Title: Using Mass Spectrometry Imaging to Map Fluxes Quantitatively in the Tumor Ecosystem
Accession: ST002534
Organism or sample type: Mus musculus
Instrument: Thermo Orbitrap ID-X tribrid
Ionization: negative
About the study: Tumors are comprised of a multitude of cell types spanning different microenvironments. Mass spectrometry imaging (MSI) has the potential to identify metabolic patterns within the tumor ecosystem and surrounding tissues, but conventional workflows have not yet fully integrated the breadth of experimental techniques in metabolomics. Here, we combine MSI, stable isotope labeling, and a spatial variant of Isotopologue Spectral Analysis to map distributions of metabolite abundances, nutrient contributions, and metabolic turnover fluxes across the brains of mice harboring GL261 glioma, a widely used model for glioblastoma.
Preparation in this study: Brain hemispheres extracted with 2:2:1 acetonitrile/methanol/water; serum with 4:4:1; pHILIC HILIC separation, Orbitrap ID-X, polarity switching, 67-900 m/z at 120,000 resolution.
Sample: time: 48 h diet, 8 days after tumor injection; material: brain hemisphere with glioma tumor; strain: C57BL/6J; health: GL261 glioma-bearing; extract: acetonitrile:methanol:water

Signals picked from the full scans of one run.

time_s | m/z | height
294 | 332.884 | 1.7e3
294 | 400.954 | 1.4e3
296 | 151.061 | 2.5e4
296 | 335.049 | 1.4e4
296 | 168.024 | 9.5e3
296 | 117.075 | 7.9e3
296 | 139.984 | 7.5e3
296 | 185.013 | 5.4e3
296 | 114.056 | 4.7e3
296 | 128.072 | 3.7e3
296 | 290.037 | 3.0e3
296 | 124.015 | 2.9e3
296 | 333.012 | 2.7e3
296 | 476.840 | 1.8e3
296 | 395.869 | 1.5e3
298 | 116.071 | 1.4e4
298 | 174.017 | 1.4e4
298 | 173.082 | 1.8e3
298 | 214.057 | 1.6e3
298 | 300.039 | 1.4e3
300 | 209.030 | 1.8e4
300 | 175.025 | 1.2e4
300 | 784.153 | 7.0e3
300 | 92.022 | 6.5e3
300 | 145.051 | 5.8e3
300 | 107.934 | 3.8e3
300 | 391.571 | 3.3e3
300 | 80.975 | 2.9e3
300 | 149.046 | 2.6e3
300 | 79.957 | 2.4e3
300 | 235.950 | 1.8e3
300 | 93.973 | 1.8e3
300 | 202.083 | 1.4e3
300 | 143.915 | 1.4e3
301 | 123.902 | 2.4e4
301 | 179.056 | 1.6e4
301 | 156.946 | 4.8e3
301 | 96.970 | 3.5e3
301 | 192.023 | 3.3e3
301 | 141.980 | 2.4e3
301 | 313.949 | 1.6e3
301 | 218.963 | 1.4e3
303 | 78.959 | 2.4e4
303 | 115.059 | 6.9e3
303 | 134.973 | 4.2e3
303 | 117.019 | 4.1e3
303 | 234.923 | 2.8e3
303 | 288.021 | 2.7e3
303 | 87.003 | 2.6e3
303 | 360.072 | 2.5e3
303 | 240.045 | 2.4e3
303 | 145.014 | 2.2e3
303 | 191.015 | 1.6e3
303 | 88.988 | 1.5e3
305 | 195.049 | 1.2e4
305 | 196.061 | 8.9e3
305 | 133.014 | 1.9e3
307 | 93.001 | 2.7e4
307 | 114.936 | 7.9e3
307 | 267.025 | 7.6e3
307 | 419.008 | 5.1e3
307 | 119.522 | 3.8e3
307 | 209.067 | 2.6e3
307 | 87.045 | 2.4e3
307 | 426.995 | 2.4e3
307 | 262.033 | 2.3e3
307 | 152.996 | 2.0e3
307 | 504.972 | 1.4e3
309 | 96.977 | 2.5e4
309 | 125.899 | 8.9e3
309 | 111.009 | 8.6e3
309 | 88.040 | 6.8e3
309 | 93.019 | 5.1e3
309 | 496.987 | 5.0e3
309 | 191.067 | 4.4e3
309 | 159.030 | 3.5e3
309 | 245.036 | 2.9e3
309 | 364.985 | 2.8e3
309 | 437.070 | 2.1e3
311 | 75.962 | 1.8e4
311 | 155.947 | 9.2e3
311 | 83.025 | 9.0e3
311 | 157.123 | 8.0e3
311 | 99.926 | 7.6e3
311 | 131.046 | 6.8e3
311 | 100.986 | 6.4e3
311 | 156.944 | 6.0e3
311 | 96.970 | 5.9e3
311 | 75.009 | 4.5e3
311 | 178.051 | 4.1e3
311 | 144.975 | 3.0e3
311 | 282.077 | 2.6e3
311 | 166.975 | 2.5e3
311 | 140.986 | 2.3e3
311 | 195.047 | 2.1e3
311 | 377.002 | 1.5e3
313 | 232.925 | 2.4e4
313 | 85.029 | 9.0e3
313 | 199.001 | 7.7e3
313 | 94.983 | 7.2e3
313 | 78.967 | 6.0e3
313 | 117.019 | 5.8e3
313 | 156.945 | 5.4e3
313 | 171.030 | 5.2e3
313 | 304.066 | 5.0e3
313 | 234.924 | 2.6e3
313 | 121.041 | 2.5e3
313 | 234.933 | 2.4e3
313 | 94.985 | 2.1e3
313 | 276.979 | 1.8e3
313 | 299.025 | 1.8e3
313 | 142.051 | 1.7e3
313 | 369.016 | 1.4e3
315 | 209.030 | 2.0e4
315 | 173.957 | 1.1e4
315 | 174.955 | 6.6e3
315 | 254.011 | 6.3e3
315 | 168.078 | 5.1e3
315 | 173.496 | 4.9e3
315 | 132.868 | 4.8e3
315 | 233.924 | 3.8e3
315 | 236.953 | 2.8e3
315 | 311.902 | 2.4e3
315 | 73.029 | 2.4e3
315 | 166.957 | 2.0e3
315 | 160.949 | 1.8e3
315 | 113.024 | 1.7e3
315 | 232.921 | 1.7e3
315 | 256.050 | 1.5e3
317 | 171.030 | 9.7e3
317 | 157.123 | 6.2e3
317 | 147.028 | 4.3e3
317 | 206.103 | 4.1e3
317 | 144.975 | 3.8e3
317 | 92.025 | 3.2e3
317 | 89.023 | 3.0e3
317 | 103.004 | 2.3e3
317 | 382.996 | 1.9e3
317 | 273.942 | 1.8e3
317 | 143.035 | 1.8e3
317 | 361.007 | 1.6e3
317 | 93.973 | 1.6e3
317 | 156.951 | 1.5e3
319 | 99.009 | 1.3e4
319 | 111.009 | 9.7e3
319 | 77.970 | 8.5e3
319 | 92.022 | 6.5e3
319 | 321.049 | 5.3e3
319 | 90.028 | 4.0e3
319 | 242.052 | 2.6e3
319 | 237.062 | 2.5e3
319 | 334.063 | 2.1e3
320 | 181.070 | 1.9e4
320 | 354.032 | 1.3e4
320 | 157.036 | 8.3e3
320 | 187.109 | 8.2e3
320 | 83.014 | 5.9e3
320 | 119.050 | 5.5e3
320 | 141.017 | 4.7e3
320 | 112.988 | 3.5e3
320 | 283.078 | 3.3e3
320 | 211.001 | 3.0e3
320 | 363.154 | 2.8e3
320 | 211.084 | 2.7e3
320 | 192.023 | 2.5e3
320 | 304.080 | 2.4e3
320 | 391.155 | 2.4e3
320 | 102.028 | 2.3e3
320 | 256.086 | 2.2e3
320 | 524.259 | 1.7e3
320 | 89.941 | 1.7e3
320 | 217.035 | 1.4e3
322 | 123.902 | 2.7e4
322 | 206.103 | 2.0e4
322 | 262.130 | 9.1e3
322 | 83.025 | 9.0e3
322 | 146.082 | 8.3e3
322 | 220.119 | 6.4e3
322 | 502.278 | 6.2e3
322 | 117.019 | 5.9e3
322 | 156.946 | 5.3e3
322 | 75.009 | 4.7e3
322 | 185.007 | 4.5e3
322 | 347.103 | 3.7e3
322 | 390.098 | 3.6e3
322 | 148.040 | 3.5e3
322 | 146.046 | 3.5e3
322 | 522.245 | 3.2e3
322 | 330.061 | 3.1e3
322 | 383.122 | 3.1e3
322 | 348.087 | 2.5e3
322 | 225.038 | 2.3e3
322 | 145.014 | 1.9e3
322 | 160.061 | 1.5e3
322 | 188.056 | 1.4e3
324 | 165.040 | 2.6e4
324 | 180.064 | 2.6e4
324 | 73.029 | 1.2e4
324 | 180.063 | 6.5e3
324 | 163.040 | 5.5e3
